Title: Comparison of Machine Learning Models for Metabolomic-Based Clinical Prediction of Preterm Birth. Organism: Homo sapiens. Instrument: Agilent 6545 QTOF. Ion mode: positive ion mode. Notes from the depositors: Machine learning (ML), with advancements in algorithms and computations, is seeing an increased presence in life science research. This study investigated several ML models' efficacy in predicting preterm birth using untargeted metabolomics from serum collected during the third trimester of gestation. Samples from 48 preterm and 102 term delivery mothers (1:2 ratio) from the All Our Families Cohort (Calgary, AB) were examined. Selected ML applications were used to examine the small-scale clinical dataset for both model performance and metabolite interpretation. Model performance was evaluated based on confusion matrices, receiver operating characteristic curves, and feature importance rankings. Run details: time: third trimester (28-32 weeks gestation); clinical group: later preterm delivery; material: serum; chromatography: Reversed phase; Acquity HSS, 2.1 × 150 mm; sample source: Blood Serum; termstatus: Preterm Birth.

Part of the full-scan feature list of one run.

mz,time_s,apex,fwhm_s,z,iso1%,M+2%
114.966,116,2.7e2,2,-,-,-
122.019,116,3.6e2,32,-,-,-
296.159,117,2.8e2,4,-,-,-
77.999,118,2.8e2,3,-,-,-
199.058,118,8.3e2,6,-,-,-
276.143,118,5.0e2,6,-,-,-
61.508,119,7.9e2,76,-,-,-
110.008,119,4.2e2,38,-,-,-
88.076,119,3.3e2,2,-,-,-
91.007,119,3.5e2,4,-,-,-
144.048,120,6.9e2,5,-,-,-
97.008,121,8.1e2,128,-,-,-
104.008,121,3.5e2,3,-,-,-
108.988,121,4.2e2,11,-,-,-
56.964,122,3.3e2,3,-,-,-
114.966,122,2.8e2,5,-,-,-
87.019,122,2.3e2,2,-,-,-
213.073,123,3.8e2,16,-,-,-
189.043,124,8.8e2,4,-,-,-
88.952,124,3.9e2,17,-,-,-
305.085,124,3.3e2,3,-,-,-
158.002,124,4.3e2,44,-,-,-
187.094,124,9.1e2,5,-,-,-
227.052,124,3.8e2,4,-,-,-
244.994,125,2.5e2,5,-,-,-
132.004,126,4.2e2,21,-,-,-
107.966,126,3.5e2,20,-,-,-
104.008,127,3.7e2,10,-,-,-
112.990,127,3.3e2,6,-,-,-
191.079,127,6.6e2,5,-,-,-
959.962,128,2.6e2,3,-,-,-
123.092,129,4.4e2,24,-,-,-
70.513,130,3.1e2,6,-,-,-
204.123,130,3.9e2,4,-,-,-
137.019,130,3.1e2,4,-,-,-
98.518,131,5.8e2,5,-,-,-
155.001,132,6.5e2,4,-,-,-
157.047,132,9.7e2,4,-,-,-
56.964,133,2.7e2,4,-,-,-
139.036,133,3.7e2,6,-,-,-
